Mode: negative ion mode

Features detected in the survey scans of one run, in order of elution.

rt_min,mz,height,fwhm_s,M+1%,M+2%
1.58,726.562,3.0e0,5,-,-
1.60,300.793,1.5e1,7,-,-
1.62,305.787,2.4e1,8,-,-
1.63,116.925,9.6e0,8,-,-
1.65,299.780,1.2e1,8,-,-
1.65,115.920,4.1e0,9,-,-
1.67,666.577,6.1e0,7,-,-
1.67,357.717,5.1e0,9,-,-
1.67,231.819,3.0e0,6,-,-
1.68,137.009,1.1e1,8,-,-
1.68,306.870,9.5e0,6,-,-
1.68,186.887,8.1e0,6,-,-
1.68,378.715,6.1e0,9,-,-
1.68,449.754,5.5e0,10,-,-
1.70,144.899,2.5e1,12,-,-
1.70,358.707,7.1e0,11,-,-
1.70,270.863,6.8e0,10,-,-
1.72,447.753,8.1e0,12,-,-
1.72,236.826,6.1e0,11,-,-
1.72,230.812,3.0e0,7,-,-
1.75,146.936,1.6e1,7,-,-
1.75,188.882,1.1e1,13,-,-
1.75,142.897,1.1e1,5,-,-
1.75,217.830,7.1e0,11,-,-
1.77,140.898,1.7e1,7,-,-
1.77,392.822,1.0e1,7,-,-
1.79,302.780,2.1e1,13,-,-
1.79,307.787,1.4e1,5,-,-
1.79,401.818,5.1e0,7,-,-
1.79,217.819,5.1e0,8,-,-
1.80,176.848,1.0e1,16,-,-
1.80,475.671,4.1e0,9,-,-
1.82,190.888,1.4e1,24,-,-
1.82,390.051,1.3e1,7,-,-
1.85,178.846,1.3e1,13,-,-
1.85,218.831,1.0e1,11,-,-
1.85,270.858,8.1e0,10,-,-
1.87,611.153,1.5e1,7,-,-
1.87,390.821,6.1e0,6,-,-
1.92,143.899,1.5e1,27,-,-
1.92,296.787,9.1e0,17,-,-
1.92,322.765,5.1e0,5,-,-
1.94,402.815,8.1e0,7,-,-
1.94,115.920,6.1e0,6,-,-
1.96,574.936,2.2e1,4,-,-
1.96,140.897,1.3e1,4,-,-
1.96,103.921,7.1e0,16,-,-
1.99,305.784,2.1e1,14,-,-
1.99,306.781,1.6e1,14,-,-
1.99,391.841,7.1e0,13,-,-
2.02,145.900,1.2e1,9,-,-
2.02,188.889,9.1e0,10,-,-
2.04,326.914,4.1e0,8,-,-
2.06,140.901,1.4e1,9,-,-
2.06,178.885,4.1e0,10,-,-
2.07,150.918,4.7e0,5,-,-
2.09,240.868,1.4e1,7,-,-
2.09,148.900,1.4e1,17,-,-
2.09,220.830,9.1e0,10,-,-
2.11,144.895,2.1e1,22,-,-
2.11,102.952,1.7e1,6,-,-
2.11,177.862,8.1e0,7,-,-
2.11,243.854,7.1e0,10,-,-
2.14,308.787,1.6e1,12,-,-
2.14,190.892,1.3e1,6,-,-
2.14,102.936,7.1e0,5,-,-
2.16,132.868,5.1e0,7,-,-
2.18,163.888,1.0e1,10,-,-
2.18,414.774,5.1e0,8,-,-
2.19,299.790,1.5e1,8,-,-
2.19,218.831,1.0e1,9,-,-
2.19,187.890,1.0e1,9,-,-
2.21,142.897,1.0e1,6,-,-
2.21,180.854,1.0e1,10,-,-
2.21,216.829,8.1e0,8,-,-
2.23,306.787,2.3e1,17,-,-
2.23,390.830,9.5e0,12,-,-
2.23,188.883,6.7e0,9,-,-
2.23,359.718,6.1e0,17,-,-
2.24,247.938,1.5e1,14,-,-
2.26,100.931,4.1e0,6,-,-
2.28,145.900,1.1e1,11,-,-
2.28,214.829,8.1e0,7,-,-
2.30,217.830,1.1e1,10,-,-
2.30,218.824,1.1e1,9,-,-
2.30,342.848,1.0e1,3,-,-
2.30,412.762,5.8e0,7,-,-
2.31,306.782,1.9e1,20,-,-
2.31,116.930,1.3e1,29,-,-
2.31,190.887,1.1e1,9,-,-
2.31,216.826,9.1e0,18,-,-
2.31,103.921,6.1e0,15,-,-
2.31,222.820,4.1e0,7,-,-
2.36,302.785,2.0e1,13,-,-
2.36,402.813,1.1e1,8,-,-
2.36,258.834,7.1e0,7,-,-
2.36,192.886,7.1e0,18,-,-
2.36,453.686,5.1e0,8,-,-
2.38,190.892,8.1e0,6,-,-
2.40,148.900,1.0e1,14,-,-
